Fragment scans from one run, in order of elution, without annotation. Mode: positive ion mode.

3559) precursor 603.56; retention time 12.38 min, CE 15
"M/Z","height"
"80.06","5"
"95.09","6"
"109.11","7"
"121.11","4"
"122.11","4"
"126.95","4"
"131.09","4"
"135.12","9"
"188.36","6"
"237.76","3"
"247.26","4"
"264.28","9"
"265.27","8"
"265.28","5"
"271.26","4"
"282.29","10"
"282.29","5"
"313.63","5"
"362.05","3"
"448.30","3"
"448.97","4"
"465.16","4"
"465.19","3"
"522.56","4"
"564.24","4"
"575.12","35"
"575.13","10"
"603.56","100"

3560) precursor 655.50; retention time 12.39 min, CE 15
"M/Z","height"
"81.07","10"
"130.08","23"
"136.33","6"
"161.06","9"
"171.15","8"
"205.06","6"
"215.93","6"
"219.18","7"
"227.21","86"
"227.22","32"
"230.29","8"
"231.18","6"
"259.87","8"
"262.27","10"
"267.08","8"
"271.23","8"
"283.27","6"
"301.23","6"
"327.23","6"
"377.29","7"
"385.28","9"
"526.06","9"
"611.27","7"
"641.39","6"
"641.56","13"
"655.35","10"
"655.50","100"
"655.51","25"

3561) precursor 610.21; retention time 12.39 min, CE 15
"M/Z","height"
"73.05","25"
"147.07","39"
"180.11","10"
"205.06","10"
"221.09","41"
"222.09","13"
"227.21","30"
"265.03","9"
"267.01","65"
"267.02","15"
"268.01","8"
"269.01","18"
"281.06","31"
"281.07","29"
"282.06","11"
"283.06","8"
"291.98","9"
"326.98","26"
"339.30","9"
"355.08","100"
"356.09","45"
"357.08","32"
"401.00","12"
"402.00","21"
"415.06","12"
"577.54","15"
"610.21","20"
"610.22","13"

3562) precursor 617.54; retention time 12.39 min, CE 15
"M/Z","height"
"82.07","2"
"93.07","2"
"95.09","3"
"105.07","2"
"107.09","2"
"117.07","3"
"119.09","2"
"161.14","3"
"173.14","3"
"203.19","2"
"252.27","3"
"252.28","5"
"261.23","5"
"261.27","3"
"264.28","33"
"265.28","10"
"282.29","3"
"338.28","3"
"339.31","4"
"525.48","2"
"525.49","2"
"575.12","10"
"575.13","14"
"576.13","3"
"599.53","8"
"600.53","4"
"600.64","3"
"617.54","100"

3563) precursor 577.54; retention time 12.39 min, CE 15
"M/Z","height"
"69.07","2"
"79.06","2"
"80.06","2"
"95.07","2"
"95.09","4"
"109.11","6"
"121.09","2"
"122.11","2"
"134.10","2"
"135.12","3"
"149.13","4"
"192.39","2"
"239.25","5"
"259.22","2"
"265.26","7"
"267.27","2"
"282.06","2"
"313.28","2"
"319.13","2"
"327.35","2"
"351.86","3"
"450.42","2"
"519.13","2"
"534.40","2"
"549.95","2"
"558.09","2"
"577.36","2"
"577.54","100"

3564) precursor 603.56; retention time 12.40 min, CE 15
"M/Z","height"
"85.96","3"
"95.09","5"
"107.09","5"
"117.06","4"
"121.11","6"
"135.12","3"
"135.12","7"
"135.35","3"
"149.14","2"
"205.20","3"
"235.18","3"
"239.13","3"
"252.29","3"
"264.28","17"
"265.26","4"
"265.28","3"
"265.28","3"
"308.96","4"
"419.12","9"
"424.01","5"
"424.57","3"
"450.19","3"
"467.08","3"
"481.08","4"
"495.29","3"
"575.13","44"
"587.39","3"
"603.56","100"

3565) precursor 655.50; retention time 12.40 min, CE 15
"M/Z","height"
"69.04","6"
"89.06","4"
"129.07","7"
"145.21","8"
"150.89","5"
"171.14","8"
"218.21","11"
"227.21","100"
"227.42","9"
"291.15","5"
"292.25","5"
"331.24","5"
"339.27","4"
"341.10","4"
"342.14","7"
"353.12","5"
"383.27","10"
"397.35","6"
"439.37","5"
"440.36","5"
"523.50","5"
"537.08","5"
"620.56","5"
"638.55","5"
"640.85","6"
"655.46","12"
"655.49","20"
"655.50","48"

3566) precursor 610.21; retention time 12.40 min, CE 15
"M/Z","height"
"73.05","15"
"147.07","22"
"149.05","4"
"221.09","40"
"222.09","8"
"223.09","6"
"227.21","8"
"227.21","9"
"241.11","4"
"251.98","6"
"267.01","36"
"268.01","6"
"269.01","9"
"281.06","31"
"283.06","5"
"299.08","6"
"310.95","6"
"313.29","7"
"326.98","12"
"355.08","100"
"356.08","12"
"357.07","4"
"357.08","12"
"400.99","10"
"401.00","15"
"402.00","8"
"489.08","8"
"610.21","5"

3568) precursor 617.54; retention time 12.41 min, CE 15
"M/Z","height"
"67.06","4"
"81.07","6"
"93.08","7"
"100.17","3"
"128.07","3"
"135.12","5"
"147.12","6"
"149.14","6"
"250.26","7"
"252.28","5"
"264.28","59"
"265.28","6"
"265.28","10"
"282.29","6"
"283.30","10"
"359.89","4"
"394.30","4"
"525.49","6"
"549.24","6"
"568.00","7"
"575.13","29"
"576.13","4"
"599.53","13"
"600.54","4"
"600.63","5"
"601.63","4"
"612.58","4"
"617.54","100"

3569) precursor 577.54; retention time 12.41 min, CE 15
"M/Z","height"
"74.40","3"
"79.06","2"
"81.07","3"
"91.06","2"
"95.09","4"
"96.75","12"
"97.11","3"
"107.09","3"
"110.12","3"
"147.07","2"
"149.14","3"
"218.12","3"
"229.17","2"
"241.19","5"
"247.26","3"
"264.07","3"
"275.69","4"
"281.26","2"
"300.45","3"
"306.25","4"
"355.08","2"
"357.09","4"
"442.19","3"
"522.24","5"
"533.06","3"
"577.37","2"
"577.50","3"
"577.54","100"

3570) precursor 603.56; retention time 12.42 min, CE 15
"M/Z","height"
"81.07","10"
"83.09","10"
"107.09","8"
"109.11","8"
"121.10","10"
"121.57","5"
"135.05","4"
"135.13","6"
"139.12","4"
"156.07","4"
"181.89","8"
"203.03","6"
"249.26","5"
"264.28","43"
"265.26","8"
"265.28","5"
"282.29","5"
"339.30","6"
"345.04","4"
"397.41","4"
"477.77","8"
"486.81","5"
"575.12","16"
"575.14","19"
"587.63","4"
"589.15","5"
"603.53","8"
"603.56","100"

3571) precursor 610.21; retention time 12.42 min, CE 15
"M/Z","height"
"73.05","11"
"73.05","7"
"95.09","7"
"147.07","25"
"198.13","9"
"207.04","11"
"221.10","25"
"222.09","9"
"222.10","8"
"227.21","31"
"227.22","13"
"267.01","47"
"268.01","11"
"269.01","8"
"269.44","7"
"281.06","48"
"282.06","14"
"283.06","11"
"326.98","15"
"328.98","8"
"355.09","100"
"356.09","11"
"357.08","25"
"357.10","11"
"401.00","22"
"415.05","6"
"592.60","8"
"610.21","27"

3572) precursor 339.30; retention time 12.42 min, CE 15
"M/Z","height"
"58.93","21"
"67.06","63"
"79.06","45"
"81.07","41"
"107.67","27"
"120.89","20"
"121.11","27"
"124.99","18"
"135.99","68"
"138.87","31"
"155.52","100"
"156.57","35"
"156.99","37"
"165.63","21"
"170.37","31"
"181.11","21"
"198.50","34"
"207.98","25"
"216.10","32"
"232.13","25"
"232.20","18"
"240.24","21"
"255.13","30"
"267.09","18"
"313.10","59"
"325.22","19"
"339.28","26"
"339.30","97"

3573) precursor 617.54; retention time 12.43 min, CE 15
"M/Z","height"
"79.06","2"
"123.12","2"
"133.11","2"
"136.12","2"
"137.14","2"
"167.15","2"
"175.16","2"
"219.23","2"
"252.28","4"
"264.28","43"
"265.28","9"
"281.11","2"
"282.29","5"
"339.30","4"
"339.31","2"
"354.39","2"
"386.32","2"
"475.67","2"
"525.49","3"
"526.49","4"
"543.50","3"
"575.13","14"
"576.13","4"
"599.52","6"
"600.53","5"
"600.64","4"
"601.64","2"
"617.54","100"

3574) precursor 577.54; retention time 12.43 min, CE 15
"M/Z","height"
"67.06","2"
"69.07","2"
"77.04","1"
"81.07","5"
"91.06","3"
"95.09","3"
"97.11","2"
"98.07","2"
"109.11","4"
"115.06","2"
"121.10","2"
"149.14","2"
"152.06","1"
"165.17","2"
"171.17","1"
"235.28","5"
"265.23","2"
"278.98","1"
"325.38","2"
"326.98","1"
"331.20","2"
"346.97","2"
"376.96","3"
"489.30","2"
"497.93","1"
"535.00","1"
"559.45","1"
"577.54","100"

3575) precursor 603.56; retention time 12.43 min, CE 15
"M/Z","height"
"93.07","7"
"109.11","6"
"121.10","4"
"121.11","4"
"135.12","4"
"136.12","3"
"149.14","6"
"151.16","6"
"171.09","3"
"178.98","5"
"236.25","6"
"264.28","15"
"265.28","12"
"266.26","4"
"293.22","3"
"294.76","3"
"376.65","4"
"534.55","3"
"551.35","4"
"560.31","4"
"575.13","34"
"575.14","9"
"603.30","3"
"603.35","5"
"603.41","3"
"603.52","5"
"603.56","100"
"603.60","5"

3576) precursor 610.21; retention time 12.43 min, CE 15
"M/Z","height"
"73.05","21"
"147.07","14"
"221.09","48"
"227.21","32"
"249.00","8"
"265.03","12"
"265.04","7"
"267.01","100"
"268.01","9"
"269.01","12"
"281.06","37"
"299.08","7"
"313.29","7"
"326.98","11"
"326.98","10"
"339.30","11"
"355.08","86"
"355.09","46"
"356.08","36"
"357.08","19"
"358.08","10"
"365.04","7"
"401.01","24"
"402.00","8"
"416.06","7"
"551.16","7"
"591.48","8"
"610.20","9"

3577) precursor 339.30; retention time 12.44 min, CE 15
"M/Z","height"
"83.09","30"
"91.06","36"
"115.97","64"
"121.07","27"
"121.11","59"
"122.87","30"
"124.88","26"
"125.12","29"
"132.34","47"
"167.05","59"
"183.06","41"
"185.06","47"
"198.51","73"
"225.14","33"
"238.14","27"
"239.19","31"
"242.99","31"
"245.98","50"
"247.25","39"
"258.05","40"
"270.23","43"
"272.83","100"
"280.13","33"
"295.20","36"
"301.15","36"
"323.25","30"
"339.29","50"
"339.30","26"

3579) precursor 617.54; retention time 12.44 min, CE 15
"M/Z","height"
"53.07","3"
"93.07","4"
"96.09","3"
"107.09","5"
"117.08","4"
"121.10","3"
"135.12","3"
"145.11","5"
"155.87","3"
"216.34","3"
"250.26","4"
"252.28","4"
"264.28","71"
"265.28","17"
"279.25","2"
"339.31","6"
"357.29","3"
"383.84","2"
"479.07","4"
"547.19","2"
"572.88","3"
"575.13","16"
"576.13","5"
"589.64","4"
"599.54","5"
"600.52","3"
"604.24","2"
"617.54","100"

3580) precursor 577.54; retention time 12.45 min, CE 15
"M/Z","height"
"51.41","2"
"51.61","2"
"69.03","2"
"73.63","2"
"81.07","2"
"93.07","3"
"95.09","6"
"98.11","2"
"107.09","3"
"109.11","3"
"110.87","2"
"121.11","3"
"138.43","2"
"149.14","4"
"223.73","3"
"262.69","2"
"266.26","2"
"267.02","3"
"322.04","7"
"356.34","2"
"384.12","4"
"402.00","2"
"404.56","5"
"450.03","3"
"496.06","7"
"529.59","4"
"558.92","2"
"577.54","100"

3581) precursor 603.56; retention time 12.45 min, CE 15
"M/Z","height"
"77.04","7"
"91.06","9"
"95.09","6"
"107.09","6"
"109.11","10"
"135.13","6"
"151.66","19"
"176.15","3"
"181.04","7"
"228.90","6"
"231.09","23"
"247.25","10"
"248.41","4"
"264.28","12"
"265.28","5"
"265.29","4"
"282.29","7"
"339.31","3"
"419.12","5"
"419.70","3"
"422.05","4"
"494.09","3"
"496.40","3"
"542.25","4"
"575.13","21"
"603.44","4"
"603.56","100"
"603.74","4"

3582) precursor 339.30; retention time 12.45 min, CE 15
"M/Z","height"
"73.07","77"
"91.06","27"
"97.07","31"
"107.09","100"
"109.32","22"
"112.08","35"
"123.12","27"
"127.01","28"
"135.12","64"
"175.06","28"
"175.16","36"
"189.01","27"
"191.19","24"
"195.12","23"
"201.13","47"
"202.07","30"
"211.07","30"
"213.08","36"
"253.04","50"
"263.14","34"
"265.26","32"
"268.14","66"
"271.17","36"
"282.85","32"
"301.08","28"
"303.20","27"
"339.30","97"
"339.31","66"

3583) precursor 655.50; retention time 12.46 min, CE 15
"M/Z","height"
"89.06","6"
"131.08","5"
"143.08","7"
"172.36","5"
"224.56","11"
"227.21","55"
"227.22","14"
"228.21","12"
"278.04","5"
"283.27","11"
"291.17","6"
"293.22","5"
"310.98","5"
"339.30","6"
"354.19","9"
"383.34","6"
"437.35","7"
"469.46","6"
"497.42","7"
"546.12","5"
"554.38","6"
"559.41","9"
"638.64","7"
"641.47","5"
"655.11","5"
"655.40","14"
"655.47","12"
"655.50","100"

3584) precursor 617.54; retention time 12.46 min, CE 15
"M/Z","height"
"79.06","3"
"93.07","2"
"107.09","2"
"109.11","3"
"159.12","2"
"171.13","3"
"188.89","2"
"250.26","10"
"251.14","2"
"251.14","4"
"252.28","5"
"264.28","64"
"265.29","12"
"271.43","2"
"275.25","2"
"282.29","8"
"339.31","4"
"359.34","5"
"387.38","4"
"477.38","2"
"525.49","4"
"543.50","4"
"575.13","24"
"576.12","6"
"589.64","3"
"599.53","9"
"604.69","3"
"617.54","100"

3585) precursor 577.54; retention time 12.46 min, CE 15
"M/Z","height"
"68.06","2"
"69.07","3"
"71.09","4"
"79.06","2"
"81.07","2"
"81.21","2"
"95.09","4"
"111.12","3"
"121.11","2"
"123.12","2"
"163.16","2"
"178.98","2"
"239.25","2"
"267.01","2"
"267.30","2"
"317.08","2"
"341.32","2"
"355.09","3"
"361.74","2"
"375.06","2"
"405.04","1"
"414.31","2"
"439.58","1"
"458.69","3"
"498.36","2"
"571.31","2"
"577.51","3"
"577.54","100"

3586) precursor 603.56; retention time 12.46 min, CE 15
"M/Z","height"
"67.06","3"
"77.04","2"
"80.07","2"
"81.07","4"
"93.07","3"
"95.09","3"
"109.11","3"
"111.15","4"
"115.55","3"
"122.10","3"
"135.12","4"
"139.08","2"
"154.67","4"
"166.18","3"
"190.18","3"
"227.09","2"
"264.28","17"
"265.26","3"
"265.28","4"
"265.29","9"
"265.64","3"
"293.22","3"
"427.52","7"
"457.11","7"
"518.19","5"
"575.13","9"
"587.50","2"
"603.56","100"

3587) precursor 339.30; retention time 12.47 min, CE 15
"M/Z","height"
"80.06","17"
"81.07","38"
"83.09","24"
"95.09","20"
"97.07","15"
"98.11","23"
"124.97","29"
"135.12","22"
"149.14","29"
"151.16","15"
"166.41","100"
"181.14","68"
"203.09","33"
"205.07","20"
"220.00","31"
"226.13","36"
"231.03","33"
"247.25","17"
"256.28","26"
"260.13","26"
"264.07","15"
"296.13","17"
"298.11","22"
"301.08","18"
"301.16","32"
"307.22","15"
"325.23","19"
"339.30","21"

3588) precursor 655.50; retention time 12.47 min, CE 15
"M/Z","height"
"138.11","6"
"167.01","6"
"199.14","9"
"215.12","8"
"216.85","8"
"225.09","12"
"227.21","79"
"227.47","6"
"253.17","9"
"285.25","6"
"355.20","5"
"371.18","5"
"393.15","5"
"397.35","13"
"411.33","7"
"415.59","7"
"433.12","5"
"463.32","9"
"541.80","11"
"547.42","10"
"599.51","5"
"606.98","7"
"620.55","5"
"642.36","5"
"655.31","6"
"655.41","6"
"655.50","100"
"655.56","15"

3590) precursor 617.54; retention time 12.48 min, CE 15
"M/Z","height"
"95.09","4"
"121.11","5"
"131.09","4"
"135.12","4"
"145.11","3"
"147.12","3"
"149.14","3"
"222.43","3"
"250.26","7"
"264.28","59"
"265.28","5"
"265.29","6"
"282.29","7"
"289.26","3"
"337.29","5"
"374.37","3"
"440.17","3"
"491.43","3"
"525.48","3"
"543.50","4"
"575.13","12"
"576.13","6"
"588.63","3"
"599.53","6"
"600.53","4"
"600.62","2"
"600.63","3"
"617.54","100"

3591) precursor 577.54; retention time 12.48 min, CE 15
"M/Z","height"
"67.06","2"
"71.09","2"
"79.06","3"
"81.07","5"
"93.08","2"
"94.57","15"
"95.09","7"
"107.09","2"
"109.10","2"
"109.11","2"
"135.12","1"
"143.51","1"
"187.08","2"
"265.26","4"
"292.17","1"
"301.98","2"
"321.29","2"
"331.94","1"
"352.43","1"
"363.54","2"
"407.05","2"
"424.68","1"
"450.60","2"
"454.87","2"
"534.57","3"
"537.34","1"
"565.97","3"
"577.54","100"

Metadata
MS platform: Waters SYNAPT G2-S
